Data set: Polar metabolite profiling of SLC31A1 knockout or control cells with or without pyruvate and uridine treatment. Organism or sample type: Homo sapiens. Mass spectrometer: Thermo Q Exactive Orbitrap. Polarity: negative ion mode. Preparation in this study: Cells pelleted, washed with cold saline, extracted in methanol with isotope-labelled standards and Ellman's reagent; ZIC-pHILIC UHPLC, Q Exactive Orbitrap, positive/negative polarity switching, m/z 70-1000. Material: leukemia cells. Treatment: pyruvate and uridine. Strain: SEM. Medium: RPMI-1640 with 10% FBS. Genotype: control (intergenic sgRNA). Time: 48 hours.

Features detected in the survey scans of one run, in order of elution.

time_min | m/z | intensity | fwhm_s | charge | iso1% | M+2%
13.38 | 286.020 | 7.5e4 | 12 | - | - | -
13.40 | 275.041 | 1.4e6 | 17 | 1 | 11 | 2
13.40 | 335.063 | 1.1e5 | 17 | - | - | -
13.40 | 479.068 | 2.1e5 | 40 | 1 | 22 | -
13.40 | 227.020 | 1.9e5 | 36 | - | - | -
13.43 | 197.009 | 2.7e5 | 28 | - | - | -
13.45 | 424.055 | 7.0e4 | 12 | 1 | 38 | -
13.50 | 273.025 | 2.1e5 | 19 | - | - | -
13.50 | 331.031 | 3.8e5 | 71 | 1 | 14 | -
13.58 | 359.026 | 6.9e4 | 16 | - | - | -
13.61 | 129.019 | 1.3e6 | 82 | - | - | -
13.61 | 259.010 | 2.3e5 | 14 | - | - | -
13.61 | 112.988 | 1.9e5 | 20 | - | - | -
13.63 | 445.063 | 9.6e4 | 34 | - | - | -
13.66 | 285.025 | 2.0e5 | 20 | - | - | -
13.66 | 393.031 | 1.2e5 | 16 | 1 | 19 | -
13.71 | 257.981 | 1.2e5 | 3 | - | - | -
13.74 | 395.047 | 7.6e4 | 19 | 1 | 14 | -
13.76 | 271.010 | 1.9e5 | 17 | 1 | 12 | -
13.79 | 336.058 | 7.4e4 | 13 | - | - | -
13.81 | 359.063 | 9.7e4 | 28 | - | - | -
13.89 | 198.954 | 1.2e5 | 247 | - | - | -
13.91 | 541.068 | 1.3e5 | 17 | 1 | 24 | -
13.92 | 169.014 | 1.8e5 | 15 | - | - | -
13.92 | 112.988 | 1.7e5 | 12 | - | - | -
13.92 | 257.981 | 9.3e4 | 3 | - | - | -
13.94 | 275.041 | 7.7e5 | 14 | 1 | 12 | 2
13.97 | 237.125 | 1.0e5 | 324 | - | - | -
14.05 | 116.929 | 2.6e5 | 74 | - | - | -
14.05 | 112.988 | 1.9e5 | 6 | - | - | -
14.05 | 235.079 | 7.9e4 | 29 | - | - | -
14.07 | 213.999 | 4.2e5 | 104 | 1 | 8 | -
14.07 | 254.982 | 1.8e5 | 15 | 1 | 10 | -
14.07 | 174.108 | 1.6e5 | 23 | - | - | -
14.07 | 178.060 | 1.3e5 | 26 | - | - | -
14.07 | 369.199 | 8.5e4 | 17 | - | - | -
14.10 | 195.087 | 2.8e5 | 28 | - | - | -
14.12 | 183.113 | 6.5e5 | 25 | - | - | -
14.12 | 131.083 | 6.3e5 | 25 | 1 | 6 | -
14.12 | 205.095 | 7.5e4 | 23 | - | - | -
14.15 | 194.906 | 2.4e5 | 109 | - | - | -
14.15 | 112.988 | 1.8e5 | 6 | - | - | -
14.15 | 170.010 | 1.4e5 | 143 | - | - | -
14.15 | 138.094 | 1.4e5 | 23 | - | - | -
14.15 | 445.063 | 1.0e5 | 20 | 1 | 21 | -
14.25 | 417.068 | 1.4e5 | 88 | - | - | -
14.41 | 507.063 | 1.1e5 | 40 | 1 | 24 | -
14.43 | 112.988 | 1.7e5 | 8 | - | - | -
14.51 | 373.042 | 1.2e5 | 12 | 1 | 12 | -
14.59 | 213.982 | 5.6e5 | 23 | 1 | 7 | 4
14.59 | 88.004 | 3.2e5 | 64 | - | - | -
14.59 | 257.982 | 1.4e5 | 3 | - | - | -
14.59 | 254.982 | 9.6e4 | 15 | - | - | -
14.61 | 362.993 | 1.7e5 | 3 | - | - | -
14.61 | 275.013 | 1.6e5 | 3 | - | - | -
14.61 | 364.991 | 1.4e5 | 5 | - | - | -
14.67 | 112.988 | 1.5e5 | 11 | - | - | -
14.67 | 366.971 | 1.1e5 | 31 | 1 | 19 | 7
14.67 | 322.981 | 1.0e5 | 23 | - | - | -
14.67 | 168.984 | 9.4e4 | 23 | - | - | -
14.69 | 167.976 | 7.5e4 | 17 | - | - | -
14.80 | 275.041 | 1.6e5 | 14 | 1 | 14 | -
14.80 | 444.948 | 1.0e5 | 22 | - | - | -
14.80 | 378.989 | 9.6e4 | 17 | - | - | -
14.80 | 238.892 | 8.2e4 | 19 | - | - | -
14.92 | 377.037 | 7.6e4 | 11 | 1 | 25 | -
15.00 | 503.048 | 1.0e5 | 12 | 1 | 19 | -
15.03 | 129.019 | 9.8e5 | 61 | - | - | -
15.05 | 141.002 | 1.6e5 | 19 | - | - | -
15.08 | 80.965 | 6.5e5 | 14 | - | - | -
15.11 | 335.008 | 2.2e5 | 20 | - | - | -
15.11 | 228.999 | 1.3e5 | 14 | 1 | 12 | -
15.11 | 382.965 | 1.1e5 | 21 | - | - | -
15.11 | 288.950 | 8.2e4 | 3 | - | - | -
15.16 | 258.921 | 1.8e5 | 216 | - | - | -
15.18 | 479.068 | 1.1e5 | 38 | - | - | -
15.31 | 362.993 | 7.0e4 | 4 | - | - | -
15.36 | 128.035 | 8.8e5 | 6 | - | - | -
15.36 | 80.965 | 6.1e5 | 6 | - | - | -
15.39 | 135.945 | 7.8e4 | 284 | - | - | -
15.44 | 112.988 | 1.5e5 | 12 | - | - | -
15.47 | 363.977 | 2.1e5 | 17 | 1 | 15 | 6
15.49 | 231.975 | 8.1e4 | 15 | - | - | -
15.57 | 298.914 | 8.0e4 | 176 | - | - | -
15.60 | 80.965 | 6.6e5 | 45 | - | - | -
15.60 | 96.970 | 4.1e5 | 81 | - | - | -
15.60 | 75.009 | 3.1e5 | 37 | - | - | -
15.60 | 406.903 | 1.4e5 | 109 | - | - | -
15.68 | 141.019 | 7.2e4 | 58 | - | - | -
15.70 | 88.004 | 2.9e5 | 16 | - | - | -
15.72 | 381.988 | 1.0e5 | 18 | 1 | 17 | -
15.80 | 112.988 | 1.5e5 | 5 | - | - | -
15.86 | 166.054 | 1.0e5 | 336 | - | - | -
15.88 | 232.925 | 1.3e5 | 140 | - | - | -
15.99 | 172.958 | 7.5e5 | 137 | - | - | -
16.01 | 129.019 | 9.2e5 | 14 | - | - | -
16.01 | 128.035 | 8.6e5 | 45 | - | - | -
16.01 | 88.004 | 3.7e5 | 17 | - | - | -
16.01 | 112.988 | 1.4e5 | 5 | - | - | -
16.06 | 533.059 | 7.2e4 | 17 | 1 | 25 | -
16.06 | 173.958 | 8.8e4 | 205 | - | - | -
16.17 | 154.947 | 3.0e5 | 205 | - | - | -
16.22 | 145.014 | 1.1e6 | 89 | - | - | -
16.22 | 306.986 | 6.6e5 | 3 | 1 | 12 | 9
16.22 | 275.013 | 5.7e5 | 3 | 1 | 15 | -
16.22 | 362.993 | 5.0e5 | 3 | 1 | 18 | 65
16.22 | 257.981 | 4.5e5 | 3 | - | - | -
16.22 | 333.019 | 1.0e5 | 5 | - | - | -
16.22 | 259.984 | 8.5e4 | 3 | - | - | -
16.22 | 228.013 | 8.5e4 | 5 | - | - | -
16.25 | 129.019 | 9.0e5 | 28 | - | - | -
16.25 | 80.965 | 5.9e5 | 8 | - | - | -
16.25 | 88.004 | 3.1e5 | 12 | - | - | -
16.40 | 80.965 | 6.1e5 | 16 | - | - | -
16.40 | 112.988 | 1.4e5 | 6 | - | - | -
16.40 | 119.035 | 8.9e4 | 103 | - | - | -
16.50 | 328.925 | 1.8e5 | 185 | - | - | -
16.50 | 250.948 | 1.5e5 | 161 | - | - | -
16.50 | 314.886 | 9.3e4 | 135 | - | - | -
16.53 | 275.013 | 4.4e5 | 3 | 1 | 13 | -
16.53 | 362.993 | 3.2e5 | 3 | - | - | -
16.53 | 364.991 | 2.5e5 | 3 | 1 | 19 | -
16.53 | 257.982 | 1.2e5 | 3 | - | - | -
16.53 | 245.015 | 8.0e4 | 3 | - | - | -
16.53 | 333.019 | 7.1e4 | 5 | - | - | -
16.60 | 362.993 | 1.7e5 | 4 | - | - | -
16.61 | 80.965 | 5.3e5 | 11 | - | - | -
16.61 | 112.988 | 1.4e5 | 11 | - | - | -
16.63 | 110.025 | 2.4e5 | 17 | - | - | -
16.63 | 172.970 | 1.1e5 | 183 | - | - | -
16.66 | 129.019 | 8.2e5 | 8 | - | - | -
16.66 | 275.013 | 4.0e5 | 3 | - | - | -
16.66 | 362.993 | 2.7e5 | 3 | - | - | -
16.66 | 364.991 | 2.1e5 | 3 | - | - | -
16.66 | 257.981 | 1.1e5 | 4 | - | - | -
16.66 | 140.035 | 7.8e4 | 344 | - | - | -
16.69 | 112.988 | 1.1e5 | 6 | - | - | -
16.76 | 154.960 | 9.3e4 | 163 | - | - | -
16.89 | 129.019 | 8.2e5 | 31 | - | - | -
16.89 | 80.965 | 6.2e5 | 17 | - | - | -
16.89 | 110.025 | 2.4e5 | 14 | - | - | -
16.89 | 112.988 | 1.3e5 | 8 | - | - | -
17.10 | 88.004 | 3.0e5 | 25 | - | - | -
17.15 | 147.030 | 5.6e5 | 136 | - | - | -
17.15 | 110.025 | 2.5e5 | 11 | - | - | -
17.15 | 112.988 | 1.2e5 | 19 | - | - | -
17.18 | 80.965 | 5.8e5 | 19 | - | - | -
17.18 | 99.009 | 4.0e5 | 17 | - | - | -
17.23 | 88.004 | 2.5e5 | 11 | - | - | -
17.26 | 94.993 | 2.6e5 | 136 | - | - | -
17.26 | 275.013 | 1.3e5 | 5 | 1 | 12 | -
17.26 | 365.993 | 1.3e5 | 22 | - | - | -
17.26 | 362.993 | 7.0e4 | 4 | - | - | -
17.30 | 254.919 | 9.7e4 | 74 | - | - | -
17.31 | 172.958 | 5.7e5 | 16 | - | - | -
17.31 | 180.958 | 7.9e4 | 114 | - | - | -
17.41 | 122.968 | 2.2e5 | 62 | - | - | -
17.41 | 244.906 | 9.9e4 | 41 | - | - | -
17.44 | 204.913 | 9.0e4 | 75 | - | - | -
17.46 | 112.988 | 1.3e5 | 11 | - | - | -
17.46 | 310.878 | 8.2e4 | 23 | - | - | -
17.46 | 350.871 | 7.3e4 | 11 | - | - | -
17.49 | 416.842 | 6.9e4 | 9 | - | - | -
17.57 | 75.009 | 3.3e5 | 43 | - | - | -
17.57 | 257.981 | 2.5e5 | 4 | - | - | -
17.57 | 275.013 | 1.2e5 | 5 | - | - | -
17.57 | 364.991 | 1.1e5 | 6 | - | - | -
17.57 | 362.993 | 9.4e4 | 6 | - | - | -
17.57 | 120.972 | 9.3e4 | 93 | - | - | -
17.59 | 127.004 | 3.8e5 | 49 | - | - | -
17.64 | 200.958 | 9.5e4 | 13 | - | - | -
17.64 | 123.056 | 8.9e4 | 327 | - | - | -
17.67 | 99.009 | 4.4e5 | 143 | - | - | -
17.67 | 110.025 | 3.0e5 | 151 | - | - | -
17.67 | 126.020 | 1.3e5 | 345 | - | - | -
17.67 | 838.398 | 1.0e5 | 6 | - | - | -
17.67 | 931.195 | 8.8e4 | 6 | - | - | -
17.67 | 375.870 | 7.1e4 | 4 | - | - | -
17.69 | 122.963 | 1.5e5 | 7 | - | - | -
17.69 | 112.988 | 1.4e5 | 10 | - | - | -
17.69 | 168.962 | 9.6e4 | 10 | - | - | -
17.69 | 417.862 | 9.1e4 | 6 | - | - | -
17.69 | 420.864 | 7.9e4 | 7 | - | - | -
17.72 | 76.970 | 3.9e5 | 91 | - | - | -
17.72 | 288.888 | 1.7e5 | 20 | - | - | -
17.72 | 98.024 | 1.4e5 | 7 | - | - | -
17.72 | 74.962 | 1.2e5 | 9 | - | - | -
17.72 | 79.865 | 1.1e5 | 7 | - | - | -
17.72 | 101.989 | 8.6e4 | 9 | - | - | -
17.72 | 228.014 | 8.1e4 | 10 | - | - | -
17.74 | 180.926 | 5.5e5 | 25 | - | - | -
17.74 | 162.969 | 2.2e5 | 7 | - | - | -
17.74 | 116.962 | 1.4e5 | 9 | - | - | -
17.74 | 84.991 | 1.1e5 | 7 | - | - | -
17.74 | 412.886 | 8.7e4 | 14 | - | - | -
17.74 | 305.920 | 7.9e4 | 6 | - | - | -
17.77 | 124.002 | 5.5e5 | 41 | - | - | -
17.77 | 895.373 | 3.7e5 | 9 | - | - | -
17.77 | 150.963 | 2.7e5 | 34 | - | - | -
17.77 | 79.865 | 2.5e5 | 6 | - | - | -
